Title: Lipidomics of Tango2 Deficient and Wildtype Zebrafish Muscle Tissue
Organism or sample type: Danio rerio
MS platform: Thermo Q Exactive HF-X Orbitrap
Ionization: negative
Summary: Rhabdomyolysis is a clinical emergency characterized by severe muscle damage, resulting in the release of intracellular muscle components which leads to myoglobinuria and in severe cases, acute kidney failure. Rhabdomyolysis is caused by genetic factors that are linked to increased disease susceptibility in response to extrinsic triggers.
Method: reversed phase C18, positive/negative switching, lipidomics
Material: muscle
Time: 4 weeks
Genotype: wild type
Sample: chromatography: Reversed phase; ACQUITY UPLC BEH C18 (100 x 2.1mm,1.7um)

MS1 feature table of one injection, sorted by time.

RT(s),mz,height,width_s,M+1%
880,248.922,2.2e5,24,-
880,257.003,1.7e5,11,-
881,862.610,1.5e6,17,-
881,766.542,6.6e5,15,-
881,828.578,5.9e5,60,-
881,778.562,5.3e5,46,-
881,803.568,3.7e5,13,-
881,1458.006,3.5e5,17,-
881,718.539,3.3e5,13,-
881,1439.996,3.3e5,35,-
881,746.515,2.7e5,9,-
883,218.877,4.2e5,43,-
883,342.999,2.0e5,20,-
883,431.030,1.5e5,11,-
884,1454.008,1.9e6,49,-
884,1479.018,1.2e6,51,-
884,851.106,4.5e5,174,-
884,793.064,3.6e5,16,-
884,1526.009,2.9e5,12,-
885,717.751,1.0e6,11,41
885,851.565,4.7e5,31,-
885,763.513,4.2e5,36,-
885,878.594,3.9e5,15,-
885,906.190,3.4e5,154,-
885,774.544,2.9e5,17,-
885,767.546,2.8e5,50,-
885,324.990,2.2e5,21,-
885,297.243,2.2e5,20,-
885,200.805,1.9e5,16,-
887,863.542,1.3e6,11,-
887,1028.040,5.2e5,11,-
887,356.998,2.2e5,11,-
888,899.920,4.1e5,7,85
888,735.584,2.7e5,11,-
888,437.023,2.2e5,16,-
889,1455.014,1.2e6,37,-
889,1480.023,8.6e5,45,61
889,941.966,7.2e5,8,-
889,689.719,4.2e5,28,63
889,1504.020,4.1e5,63,-
889,266.151,2.7e5,41,-
889,1440.999,2.6e5,9,-
889,358.994,2.5e5,43,-
889,216.989,2.0e5,8,-
889,273.827,1.5e5,15,-
891,863.528,1.6e6,8,33
891,921.172,4.6e5,224,-
891,862.526,4.1e5,57,-
891,1026.025,4.0e5,9,-
892,862.635,9.0e5,8,-
892,1044.037,4.8e5,8,-
892,725.643,2.6e5,17,-
892,346.993,2.1e5,9,-
892,331.000,2.1e5,11,-
893,218.885,7.7e5,55,-
893,206.972,2.7e5,29,-
893,460.155,2.3e5,39,-
893,612.039,2.3e5,15,-
895,862.600,1.4e6,13,-
895,1041.045,4.1e5,8,-
895,235.926,4.0e5,48,-
895,275.824,2.2e5,13,-
895,300.991,1.7e5,11,-
896,1040.038,3.1e5,5,-
896,228.989,2.6e5,12,-
897,320.996,3.4e5,39,-
897,519.025,2.2e5,16,-
899,703.735,1.0e6,23,60
899,809.099,2.2e5,15,-
899,373.010,2.2e5,27,-
899,511.038,2.0e5,12,-
899,257.002,1.9e5,25,-
900,1456.019,6.1e5,59,-
900,261.775,3.5e5,76,-
900,420.990,2.8e5,131,-
900,453.034,1.9e5,17,-
900,284.997,1.7e5,9,-
901,863.511,1.3e6,13,-
901,1000.009,6.8e5,8,84
901,249.978,3.9e5,75,-
901,701.514,2.8e5,32,-
901,232.984,2.5e5,12,-
901,323.012,2.2e5,13,-
901,242.987,1.5e5,9,-
903,361.009,2.7e5,27,-
903,491.049,2.4e5,37,-
903,1464.003,2.4e5,11,-
903,1470.954,2.3e5,7,-
903,305.002,1.9e5,12,-
904,802.563,3.6e5,11,-
904,1482.029,3.2e5,33,-
904,1566.971,2.9e5,39,-
904,999.072,2.2e5,9,-
905,969.996,2.1e6,7,92
905,864.515,4.3e5,13,-
905,1014.025,4.0e5,5,-
905,353.200,2.4e5,16,-
905,487.020,2.0e5,17,-
907,863.595,5.9e5,23,-
907,732.769,2.0e5,9,-
